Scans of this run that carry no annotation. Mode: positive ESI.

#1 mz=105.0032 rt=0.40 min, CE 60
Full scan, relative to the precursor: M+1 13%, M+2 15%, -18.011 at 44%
> mz 105.0034 intens 91
> mz 86.9928 intens 100
> mz 68.9822 intens 50

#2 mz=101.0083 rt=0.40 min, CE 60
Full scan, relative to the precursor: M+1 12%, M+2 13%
> mz 86.9928 intens 100
> mz 82.9605 intens 4
> mz 68.9822 intens 47
> mz 60.8946 intens 4

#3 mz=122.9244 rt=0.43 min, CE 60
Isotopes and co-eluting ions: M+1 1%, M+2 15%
> mz 122.9248 intens 8
> mz 105.0034 intens 100
> mz 94.9297 intens 12
> mz 86.9928 intens 88
> mz 68.9822 intens 40

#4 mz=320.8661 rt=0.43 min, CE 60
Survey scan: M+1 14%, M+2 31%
> mz 122.9246 intens 100
> mz 94.9297 intens 1

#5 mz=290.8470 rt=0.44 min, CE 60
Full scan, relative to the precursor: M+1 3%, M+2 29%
> mz 122.9246 intens 100

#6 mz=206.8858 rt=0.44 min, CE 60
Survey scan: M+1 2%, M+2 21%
> mz 202.1614 intens 1
> mz 122.9246 intens 100
> mz 94.9298 intens 1

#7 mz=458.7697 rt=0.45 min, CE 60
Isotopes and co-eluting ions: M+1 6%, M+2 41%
> mz 212.8509 intens 2
> mz 206.8861 intens 15
> mz 122.9246 intens 100

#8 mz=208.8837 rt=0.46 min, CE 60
> mz 142.6046 intens 63
> mz 102.7450 intens 63
> mz 91.4634 intens 88
> mz 91.4583 intens 100
> mz 75.5095 intens 50
> mz 70.6554 intens 48
> mz 69.5298 intens 50
> mz 59.2091 intens 54
> mz 52.7244 intens 47

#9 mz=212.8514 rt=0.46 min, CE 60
> mz 212.8522 intens 100
> mz 174.1421 intens 30
> mz 144.9466 intens 26
> mz 95.0491 intens 31
> mz 85.0289 intens 21
> mz 83.0491 intens 33
> mz 81.0334 intens 36
> mz 69.0334 intens 35
> mz 60.8929 intens 21

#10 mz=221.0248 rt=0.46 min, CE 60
> mz 154.9747 intens 100
> mz 127.3249 intens 97
> mz 108.4696 intens 97
> mz 82.1718 intens 93
> mz 71.9380 intens 85
> mz 66.3970 intens 92
> mz 55.9263 intens 86
> mz 50.7099 intens 89

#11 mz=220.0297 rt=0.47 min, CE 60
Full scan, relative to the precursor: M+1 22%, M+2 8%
> mz 202.0728 intens 56
> mz 147.0886 intens 58
> mz 142.0501 intens 60
> mz 128.0347 intens 100
> mz 105.9823 intens 51
> mz 96.0444 intens 56
> mz 84.0442 intens 58

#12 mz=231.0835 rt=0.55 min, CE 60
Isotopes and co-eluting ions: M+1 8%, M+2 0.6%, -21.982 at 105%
> mz 231.0841 intens 100
> mz 157.0862 intens 1
> mz 123.0442 intens 1
> mz 111.0437 intens 1
> mz 105.0451 intens 1
> mz 98.9843 intens 1
> mz 95.0493 intens 1
> mz 91.0539 intens 1
> mz 85.0285 intens 1
> mz 81.0334 intens 1
> mz 79.0541 intens 1
> mz 70.0650 intens 1
> mz 69.0334 intens 1
> mz 67.0543 intens 1

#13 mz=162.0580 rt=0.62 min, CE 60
> mz 162.0584 intens 49
> mz 144.0476 intens 7
> mz 120.0657 intens 7
> mz 116.0529 intens 93
> mz 102.0550 intens 27
> mz 99.0263 intens 7
> mz 90.0373 intens 42
> mz 84.0443 intens 7
> mz 75.0264 intens 39
> mz 74.0600 intens 16
> mz 74.0237 intens 8
> mz 73.0107 intens 100
> mz 70.0652 intens 48
> mz 56.0497 intens 72

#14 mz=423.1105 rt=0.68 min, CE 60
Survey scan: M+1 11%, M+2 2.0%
> mz 317.1078 intens 5
> mz 267.0924 intens 2
> mz 249.0830 intens 3
> mz 231.0841 intens 100
> mz 215.0163 intens 32
> mz 187.0448 intens 2
> mz 161.0121 intens 3
> mz 157.0344 intens 3
> mz 145.0347 intens 10
> mz 133.0347 intens 2
> mz 119.0189 intens 9
> mz 115.0239 intens 2
> mz 101.0082 intens 3
> mz 56.9650 intens 6

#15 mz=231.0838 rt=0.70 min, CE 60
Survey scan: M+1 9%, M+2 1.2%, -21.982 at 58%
> mz 231.0842 intens 100
> mz 121.8868 intens 1
> mz 95.0485 intens 1
> mz 74.9561 intens 1
> mz 70.0652 intens 1
> mz 57.9542 intens 1

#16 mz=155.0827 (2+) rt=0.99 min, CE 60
> mz 165.0435 intens 10
> mz 147.0330 intens 21
> mz 129.0223 intens 10
> mz 128.0594 intens 8
> mz 119.0542 intens 89
> mz 110.0489 intens 100
> mz 101.0437 intens 12
> mz 92.0307 intens 62
> mz 89.0254 intens 8
> mz 83.0253 intens 71
> mz 74.0200 intens 13
> mz 73.0648 intens 19
> mz 56.9650 intens 85
> mz 55.0544 intens 9

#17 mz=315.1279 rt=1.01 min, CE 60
> mz 243.0707 intens 10
> mz 225.0602 intens 35
> mz 213.0238 intens 3
> mz 199.0456 intens 3
> mz 171.0132 intens 49
> mz 168.9975 intens 12
> mz 156.9979 intens 4
> mz 153.0025 intens 7
> mz 142.9820 intens 21
> mz 130.9819 intens 3
> mz 116.9662 intens 100
> mz 98.9556 intens 16
> mz 80.9451 intens 38
> mz 55.0544 intens 5

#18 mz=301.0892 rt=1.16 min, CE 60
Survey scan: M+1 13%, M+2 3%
> mz 301.0900 intens 100
> mz 154.0530 intens 1
> mz 133.1020 intens 1
> mz 79.0541 intens 1
> mz 69.0334 intens 1
> mz 55.0179 intens 1

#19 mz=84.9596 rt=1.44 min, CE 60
> mz 84.9598 intens 7
> mz 57.0337 intens 100
> mz 56.9649 intens 14
> mz 55.0181 intens 50

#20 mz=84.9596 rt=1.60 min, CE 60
> mz 84.9599 intens 9
> mz 57.0337 intens 100
> mz 56.9650 intens 15
> mz 55.0181 intens 48

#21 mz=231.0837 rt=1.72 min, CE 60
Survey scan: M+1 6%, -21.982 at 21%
> mz 231.0841 intens 100
> mz 223.8364 intens 5
> mz 219.9697 intens 5
> mz 219.7725 intens 5
> mz 147.0142 intens 6
> mz 143.0194 intens 8
> mz 130.9825 intens 6
> mz 119.0194 intens 11
> mz 95.0492 intens 7
> mz 91.0541 intens 8
> mz 79.0544 intens 8
> mz 72.9370 intens 5

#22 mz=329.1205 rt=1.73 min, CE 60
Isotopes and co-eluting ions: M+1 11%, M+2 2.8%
> mz 329.1211 intens 100
> mz 279.8956 intens 2
> mz 195.0236 intens 2

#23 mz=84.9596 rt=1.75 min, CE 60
> mz 84.9597 intens 12
> mz 57.0337 intens 100
> mz 56.9650 intens 21
> mz 55.0181 intens 45

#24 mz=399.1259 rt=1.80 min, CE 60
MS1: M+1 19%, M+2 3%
> mz 399.1269 intens 100
> mz 347.3396 intens 3
> mz 108.1073 intens 3

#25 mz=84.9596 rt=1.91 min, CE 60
> mz 84.9597 intens 12
> mz 57.0337 intens 100
> mz 56.9649 intens 23
> mz 55.0181 intens 53

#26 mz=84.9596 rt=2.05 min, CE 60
> mz 84.9599 intens 12
> mz 57.0337 intens 100
> mz 56.9650 intens 21
> mz 55.0181 intens 46

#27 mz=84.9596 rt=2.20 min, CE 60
> mz 84.9598 intens 16
> mz 57.0337 intens 100
> mz 56.9650 intens 27
> mz 55.0181 intens 47

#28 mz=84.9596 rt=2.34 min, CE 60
> mz 84.9598 intens 15
> mz 57.0337 intens 100
> mz 56.9650 intens 26
> mz 55.0181 intens 51

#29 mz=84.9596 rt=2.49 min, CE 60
> mz 84.9598 intens 16
> mz 57.0337 intens 100
> mz 56.9650 intens 26
> mz 55.0181 intens 50

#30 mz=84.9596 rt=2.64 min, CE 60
> mz 84.9598 intens 18
> mz 67.0542 intens 2
> mz 57.0337 intens 100
> mz 56.9650 intens 32
> mz 55.0181 intens 51

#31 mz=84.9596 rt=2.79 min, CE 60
> mz 84.9598 intens 18
> mz 67.0542 intens 3
> mz 57.0337 intens 100
> mz 56.9650 intens 32
> mz 55.0181 intens 49

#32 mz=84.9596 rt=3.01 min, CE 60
> mz 84.9598 intens 22
> mz 67.0542 intens 3
> mz 57.0337 intens 100
> mz 56.9650 intens 39
> mz 55.0181 intens 48

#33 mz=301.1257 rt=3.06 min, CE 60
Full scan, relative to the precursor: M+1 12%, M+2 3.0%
> mz 301.1264 intens 100
> mz 263.2405 intens 1
> mz 253.9153 intens 2
> mz 160.2059 intens 1
> mz 102.9689 intens 1
> mz 88.0877 intens 1
> mz 55.0013 intens 1

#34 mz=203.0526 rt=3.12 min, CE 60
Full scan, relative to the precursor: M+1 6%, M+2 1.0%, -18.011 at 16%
> mz 203.0529 intens 100
> mz 185.0431 intens 1

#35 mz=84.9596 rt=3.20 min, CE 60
> mz 84.9598 intens 30
> mz 67.0543 intens 2
> mz 57.0337 intens 100
> mz 56.9650 intens 48
> mz 55.0181 intens 52

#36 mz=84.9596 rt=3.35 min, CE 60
> mz 84.9598 intens 32
> mz 67.0544 intens 7
> mz 57.0337 intens 100
> mz 56.9650 intens 53
> mz 55.0181 intens 53

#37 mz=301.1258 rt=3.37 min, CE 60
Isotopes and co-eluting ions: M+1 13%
> mz 301.1264 intens 100
> mz 150.9064 intens 1
> mz 101.0685 intens 1
> mz 76.0180 intens 1

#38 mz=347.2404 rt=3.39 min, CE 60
> mz 301.1139 intens 1
> mz 259.9601 intens 2
> mz 238.2228 intens 2
> mz 199.9180 intens 1
> mz 185.1151 intens 100
> mz 182.8755 intens 1
> mz 139.9352 intens 1
> mz 91.0545 intens 1
> mz 83.9942 intens 1
> mz 74.0172 intens 1

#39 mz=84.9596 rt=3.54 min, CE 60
> mz 84.9598 intens 29
> mz 67.0543 intens 3
> mz 57.0337 intens 100
> mz 56.9650 intens 52
> mz 55.0181 intens 48

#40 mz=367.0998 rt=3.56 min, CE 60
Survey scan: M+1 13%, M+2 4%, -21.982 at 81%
> mz 367.1000 intens 100
> mz 351.4218 intens 3
> mz 147.0123 intens 3
> mz 106.9544 intens 3
> mz 91.0702 intens 3
> mz 91.0545 intens 3
> mz 79.0543 intens 2
> mz 54.9670 intens 2

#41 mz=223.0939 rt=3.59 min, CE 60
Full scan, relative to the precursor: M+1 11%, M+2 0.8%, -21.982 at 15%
> mz 223.0943 intens 100
> mz 206.1394 intens 1
> mz 149.0237 intens 2
> mz 108.0892 intens 1
> mz 95.0489 intens 1
> mz 84.9597 intens 2
> mz 81.0696 intens 1
> mz 81.0332 intens 1
> mz 72.9368 intens 1
> mz 56.9648 intens 4

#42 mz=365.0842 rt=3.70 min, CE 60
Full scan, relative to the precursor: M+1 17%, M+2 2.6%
> mz 365.0840 intens 100
> mz 204.0217 intens 2
> mz 203.0528 intens 6
> mz 185.0421 intens 3
> mz 61.0103 intens 1

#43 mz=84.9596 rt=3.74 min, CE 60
> mz 84.9598 intens 35
> mz 67.0542 intens 5
> mz 57.0337 intens 100
> mz 56.9650 intens 62
> mz 55.0181 intens 51

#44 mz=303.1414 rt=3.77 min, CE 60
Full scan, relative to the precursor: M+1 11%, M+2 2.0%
> mz 303.1419 intens 100
> mz 163.0394 intens 1
> mz 137.0597 intens 1
> mz 117.0209 intens 1
> mz 89.0382 intens 1
> mz 79.0544 intens 1
> mz 56.9650 intens 1

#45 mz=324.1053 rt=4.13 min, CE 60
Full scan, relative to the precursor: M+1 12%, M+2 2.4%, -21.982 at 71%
> mz 324.1060 intens 100
> mz 265.0207 intens 4
> mz 108.9597 intens 3
> mz 81.0700 intens 3

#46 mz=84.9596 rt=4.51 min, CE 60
> mz 84.9598 intens 47
> mz 67.0542 intens 5
> mz 57.0337 intens 100
> mz 56.9650 intens 82
> mz 55.0181 intens 46

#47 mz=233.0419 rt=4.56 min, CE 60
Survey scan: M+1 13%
> mz 233.0428 intens 100
> mz 172.9528 intens 49
> mz 121.0080 intens 41
> mz 118.0299 intens 43
> mz 97.0078 intens 62
> mz 95.0495 intens 81
> mz 93.0702 intens 58
> mz 91.0547 intens 64
> mz 79.0541 intens 58
> mz 71.0493 intens 48
> mz 67.0542 intens 43
> mz 56.9649 intens 84
> mz 50.8971 intens 27

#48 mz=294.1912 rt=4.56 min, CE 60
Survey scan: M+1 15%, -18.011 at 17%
> mz 197.0930 intens 45
> mz 181.8468 intens 49
> mz 124.0843 intens 64
> mz 124.0588 intens 50
> mz 123.0802 intens 51
> mz 102.9480 intens 53
> mz 101.0598 intens 48
> mz 99.0447 intens 57
> mz 84.9598 intens 49
> mz 83.0165 intens 47
> mz 76.9635 intens 39
> mz 72.9374 intens 52
> mz 69.0335 intens 50
> mz 55.9346 intens 100

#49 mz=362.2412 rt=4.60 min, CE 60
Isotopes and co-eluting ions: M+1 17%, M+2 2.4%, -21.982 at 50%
> mz 362.2419 intens 100
> mz 187.9970 intens 1
> mz 97.9892 intens 1
> mz 75.9353 intens 1
> mz 68.8834 intens 1
> mz 65.9333 intens 1

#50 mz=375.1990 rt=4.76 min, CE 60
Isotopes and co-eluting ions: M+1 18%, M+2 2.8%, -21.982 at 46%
> mz 375.1997 intens 100
> mz 93.7993 intens 1

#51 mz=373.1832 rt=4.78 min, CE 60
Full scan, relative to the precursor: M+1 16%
> mz 373.1838 intens 100
> mz 211.1300 intens 1
> mz 105.0337 intens 2
> mz 93.2951 intens 2

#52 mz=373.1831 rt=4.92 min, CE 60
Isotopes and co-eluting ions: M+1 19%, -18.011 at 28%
> mz 373.1837 intens 100
> mz 335.6917 intens 1
> mz 95.0855 intens 1
> mz 56.9649 intens 1

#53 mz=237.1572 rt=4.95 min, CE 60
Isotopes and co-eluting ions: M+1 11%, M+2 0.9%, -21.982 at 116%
> mz 237.1577 intens 100
> mz 59.2890 intens 1

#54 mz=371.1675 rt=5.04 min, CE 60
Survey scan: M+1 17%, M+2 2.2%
> mz 371.1685 intens 100
> mz 209.1148 intens 1

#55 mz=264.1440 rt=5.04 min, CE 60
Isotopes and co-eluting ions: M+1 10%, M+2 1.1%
> mz 180.2018 intens 90
> mz 141.8986 intens 90
> mz 99.8759 intens 100
> mz 69.0335 intens 80
> mz 56.9650 intens 86

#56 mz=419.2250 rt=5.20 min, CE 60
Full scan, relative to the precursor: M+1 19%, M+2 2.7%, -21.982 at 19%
> mz 419.2257 intens 100
> mz 410.0705 intens 1
> mz 351.9628 intens 1
> mz 216.0145 intens 1
> mz 184.1343 intens 1

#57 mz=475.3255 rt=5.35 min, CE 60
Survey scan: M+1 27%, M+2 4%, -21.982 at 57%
> mz 475.3264 intens 100
> mz 457.3152 intens 1

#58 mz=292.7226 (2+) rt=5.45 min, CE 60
> mz 453.3429 intens 8
> mz 435.3334 intens 3
> mz 340.2604 intens 3
> mz 322.2475 intens 7
> mz 228.1599 intens 3
> mz 209.1650 intens 7
> mz 128.9536 intens 3
> mz 114.0915 intens 100
> mz 113.1076 intens 4
> mz 96.0808 intens 16
> mz 85.0285 intens 3
> mz 79.0543 intens 10
> mz 69.0700 intens 13
> mz 69.0335 intens 3

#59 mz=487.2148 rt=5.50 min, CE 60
> mz 487.2149 intens 87
> mz 335.0954 intens 2
> mz 333.0800 intens 7
> mz 325.0324 intens 49
> mz 324.0246 intens 38
> mz 323.9853 intens 1
> mz 185.0423 intens 100
> mz 185.0075 intens 1
> mz 97.0281 intens 1
> mz 85.0283 intens 1
> mz 73.0283 intens 2
> mz 69.0334 intens 1
> mz 61.0283 intens 3

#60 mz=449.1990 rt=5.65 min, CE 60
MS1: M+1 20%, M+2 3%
> mz 449.2003 intens 100
> mz 287.1464 intens 1

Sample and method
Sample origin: Cormus domestica
Acquired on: Thermo Q Exactive Orbitrap
Study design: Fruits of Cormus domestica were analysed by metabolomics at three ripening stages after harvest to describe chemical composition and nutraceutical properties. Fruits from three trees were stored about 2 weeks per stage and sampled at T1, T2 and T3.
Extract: ethanol:water 4:1
Time: T2 (ripening stage 2)
Method: positive mode, data-dependent top5 MS2
Material: fruit
Sample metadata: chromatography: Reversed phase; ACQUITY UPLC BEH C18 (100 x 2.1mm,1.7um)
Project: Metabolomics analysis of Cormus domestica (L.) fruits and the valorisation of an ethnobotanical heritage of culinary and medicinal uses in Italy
